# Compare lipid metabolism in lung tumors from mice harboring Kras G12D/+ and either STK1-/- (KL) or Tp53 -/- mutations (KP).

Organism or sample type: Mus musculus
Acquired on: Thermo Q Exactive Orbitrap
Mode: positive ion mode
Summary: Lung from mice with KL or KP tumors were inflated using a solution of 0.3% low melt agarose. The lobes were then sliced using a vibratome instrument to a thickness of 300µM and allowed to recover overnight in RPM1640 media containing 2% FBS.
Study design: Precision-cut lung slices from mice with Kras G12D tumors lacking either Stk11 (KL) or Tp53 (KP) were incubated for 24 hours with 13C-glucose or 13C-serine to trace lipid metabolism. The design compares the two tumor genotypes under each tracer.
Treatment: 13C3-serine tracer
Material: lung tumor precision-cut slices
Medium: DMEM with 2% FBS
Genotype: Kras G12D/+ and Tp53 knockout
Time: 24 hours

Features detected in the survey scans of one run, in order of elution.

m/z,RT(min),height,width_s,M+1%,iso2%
917.826,15.48,1.0e6,43,-,-
1655.113,15.48,8.0e5,8,76,-
711.708,15.48,6.7e5,6,-,-
880.679,15.48,5.5e5,8,-,-
674.642,15.49,3.3e6,7,-,-
846.751,15.49,2.5e6,8,-,-
847.756,15.49,2.5e6,10,-,-
1536.420,15.49,8.8e5,7,83,68
1306.319,15.49,7.8e5,5,98,71
845.749,15.50,2.2e6,8,-,-
1447.961,15.50,1.6e6,13,96,-
1476.998,15.50,1.1e6,8,-,-
696.686,15.51,6.1e6,6,45,11
1443.006,15.51,4.0e6,11,84,44
573.487,15.51,1.6e6,10,42,-
915.820,15.51,7.2e5,37,-,-
1425.980,15.52,3.2e6,12,93,-
603.535,15.52,1.4e6,39,-,-
576.507,15.52,8.7e5,25,-,-
848.758,15.53,8.3e5,10,-,-
882.760,15.54,2.2e6,25,-,-
888.748,15.54,1.3e6,24,-,-
909.823,15.54,1.2e6,17,-,-
921.832,15.54,9.2e5,22,-,-
866.766,15.54,7.1e5,17,-,-
903.720,15.54,6.1e5,23,-,-
882.819,15.55,5.4e6,25,-,-
537.524,15.55,2.1e6,25,-,-
980.865,15.55,2.0e6,30,-,-
829.760,15.55,1.3e6,14,54,-
886.772,15.55,1.0e6,25,-,-
610.585,15.55,9.8e5,9,-,-
826.750,15.55,7.7e5,10,-,-
578.513,15.55,7.5e5,14,-,-
992.770,15.55,7.4e5,10,-,-
823.678,15.55,7.0e5,18,-,-
626.608,15.56,3.1e6,9,-,-
827.753,15.56,1.2e6,12,60,-
1738.580,15.56,5.5e5,15,-,-
591.571,15.58,1.9e6,8,44,-
609.581,15.59,2.0e6,9,-,-
627.611,15.59,1.5e6,7,20,-
903.777,15.59,8.2e5,18,61,89
901.708,15.59,7.4e5,27,-,-
700.657,15.59,6.6e5,8,65,41
902.772,15.59,5.7e5,13,-,-
1517.022,15.59,5.5e5,9,-,-
884.766,15.60,6.2e6,24,-,-
881.757,15.60,4.8e6,25,-,-
857.748,15.60,3.6e6,10,54,19
887.745,15.60,2.4e6,25,-,-
897.730,15.60,1.5e6,22,-,-
898.758,15.60,1.4e6,25,78,55
981.869,15.60,1.4e6,32,-,-
831.767,15.60,1.3e6,15,-,-
865.764,15.60,1.1e6,24,-,-
682.597,15.60,1.1e6,7,44,-
538.527,15.60,8.7e5,25,-,-
883.761,15.60,8.6e5,17,-,-
582.544,15.60,7.7e5,18,-,-
900.740,15.60,2.2e6,25,48,22
1054.297,15.60,2.0e6,6,-,-
1056.296,15.60,1.7e6,7,70,39
918.825,15.60,8.9e5,26,58,-
826.688,15.60,8.0e5,17,59,-
606.543,15.61,7.3e5,17,-,-
686.642,15.62,1.5e6,6,55,16
910.824,15.62,1.1e6,36,-,-
631.564,15.62,6.1e5,10,-,-
897.755,15.63,4.2e6,28,-,-
885.769,15.63,3.2e6,24,-,-
1055.297,15.63,1.8e6,6,-,-
922.836,15.63,5.7e5,22,-,-
901.768,15.64,9.0e5,20,-,-
900.705,15.65,1.3e6,28,-,-
839.789,15.65,8.5e5,21,39,-
867.811,15.65,8.4e5,26,-,-
922.726,15.66,5.2e6,12,61,19
842.799,15.67,1.1e6,19,-,-
864.802,15.67,8.1e5,21,-,-
838.785,15.69,1.3e6,21,-,-
841.796,15.70,1.8e6,21,-,-
672.665,15.70,1.1e6,7,54,-
659.597,15.70,9.9e5,11,-,-
690.675,15.72,1.7e6,7,48,13
933.809,15.72,1.6e6,18,-,-
954.848,15.73,5.4e6,38,-,-
694.634,15.73,2.3e6,10,48,-
748.696,15.73,1.1e6,29,52,-
885.808,15.74,5.0e6,31,-,-
898.726,15.74,4.4e6,13,-,-
768.650,15.74,6.2e5,7,-,-
1476.992,15.75,9.2e5,12,43,-
570.545,15.75,6.3e5,8,38,-
834.718,15.75,5.8e5,8,53,-
1024.735,15.75,5.7e5,13,70,-
601.519,15.78,5.5e6,10,46,6
899.729,15.78,2.3e6,13,-,-
599.503,15.79,5.8e6,10,45,-
1473.977,15.79,4.0e6,10,91,46
932.806,15.80,2.2e6,21,-,-
1455.005,15.80,1.3e6,9,-,-
956.808,15.81,1.1e6,18,66,-
889.760,15.81,6.5e5,30,-,-
897.694,15.83,1.2e6,26,-,-
708.613,15.83,9.1e5,14,47,-
948.713,15.85,8.7e5,17,-,-
670.597,15.86,8.3e5,8,48,-
951.723,15.86,7.7e5,19,-,-
850.749,15.88,2.6e6,8,57,23
947.709,15.88,1.2e6,18,-,-
810.718,15.88,7.0e5,8,55,-
898.697,15.88,6.7e5,26,-,-
909.788,15.89,1.4e6,30,-,-
950.719,15.89,1.3e6,18,-,-
890.742,15.90,2.7e6,6,53,-
554.493,15.90,7.9e5,8,-,-
531.462,15.90,6.4e5,126,-,-
824.655,15.91,1.7e6,9,73,-
779.746,15.91,1.2e6,34,46,-
744.650,15.93,9.9e5,7,52,-
652.623,15.93,8.4e5,9,-,-
959.855,15.93,7.3e5,17,-,-
778.743,15.94,2.0e6,35,-,-
886.749,15.98,5.9e5,14,-,-
950.755,15.99,6.9e5,23,60,36
1419.006,15.99,5.8e5,17,-,-
720.650,16.01,2.9e6,10,47,11
934.783,16.01,2.4e6,26,55,-
933.786,16.01,1.3e6,23,-,-
685.613,16.01,7.3e5,8,-,-
1420.010,16.01,6.1e5,13,44,-
625.519,16.03,1.1e6,29,47,-
750.712,16.05,1.7e6,32,-,-
980.844,16.06,2.5e6,31,46,-
627.535,16.06,1.9e6,14,41,-
834.718,16.07,8.5e5,8,56,-
751.715,16.08,1.1e6,29,-,-
1495.038,16.08,3.0e6,10,84,48
666.676,16.08,2.5e6,7,-,-
1478.011,16.08,2.1e6,10,91,44
668.682,16.08,1.6e6,7,38,-
1499.993,16.08,1.3e6,10,95,57
667.679,16.09,1.9e6,7,-,-
966.754,16.09,7.0e5,10,61,-
699.595,16.12,1.5e6,7,49,10
892.678,16.12,6.1e5,14,64,-
979.842,16.13,4.6e6,52,-,-
876.704,16.13,1.9e6,14,58,23
749.547,16.13,1.3e6,7,49,14
877.770,16.13,1.3e6,12,67,84
876.767,16.13,9.5e5,12,-,-
873.694,16.14,1.4e6,14,62,27
881.782,16.14,1.0e6,12,-,-
947.746,16.14,7.0e5,26,-,-
836.734,16.15,7.2e5,12,-,-
994.330,16.15,6.9e5,7,84,66
833.734,16.18,5.7e5,13,-,-
981.788,16.19,7.5e5,28,-,-
883.749,16.19,7.0e5,24,-,-
830.723,16.21,5.5e5,16,-,-
642.654,16.21,1.0e6,7,57,-
1356.344,16.22,1.1e6,6,117,-
716.631,16.22,9.2e5,8,52,-
1378.327,16.23,1.5e6,6,85,59
738.727,16.23,5.7e5,8,-,-
932.775,16.25,1.6e6,36,-,-
1358.351,16.25,8.0e5,6,-,-
886.822,16.26,4.4e6,28,-,-
871.764,16.26,2.7e6,6,-,-
737.723,16.26,1.1e6,9,-,-
888.828,16.26,9.9e5,25,-,-
1042.785,16.26,9.4e5,12,89,-
872.769,16.28,2.2e6,8,29,-
887.826,16.29,2.7e6,26,-,-
553.498,16.29,9.9e5,6,-,-
931.772,16.30,2.3e6,36,-,-
1427.995,16.30,1.3e6,19,85,49
1450.980,16.30,7.8e5,18,-,-
622.649,16.30,6.4e5,7,-,-
570.524,16.31,2.4e6,6,52,-
1045.795,16.31,5.8e5,12,83,-
704.691,16.32,4.8e6,8,46,-
686.680,16.32,2.6e6,7,-,-
998.728,16.32,1.4e6,12,-,-
1016.709,16.34,1.1e6,13,75,27
997.726,16.35,2.3e6,12,-,-
1445.022,16.35,1.6e6,19,93,-
687.684,16.35,1.4e6,7,26,-
838.813,16.35,1.3e6,32,26,-
927.724,16.35,1.3e6,16,-,-
1449.977,16.35,9.2e5,19,-,-
1002.742,16.35,7.5e5,10,-,-
942.694,16.35,6.3e5,15,-,-
1014.702,16.35,6.0e5,10,-,-
999.731,16.35,6.7e5,12,-,-
1025.790,16.35,6.3e5,10,64,-
746.665,16.36,8.5e5,8,-,-
1000.735,16.37,2.9e6,12,74,-
924.773,16.37,1.5e6,15,-,-
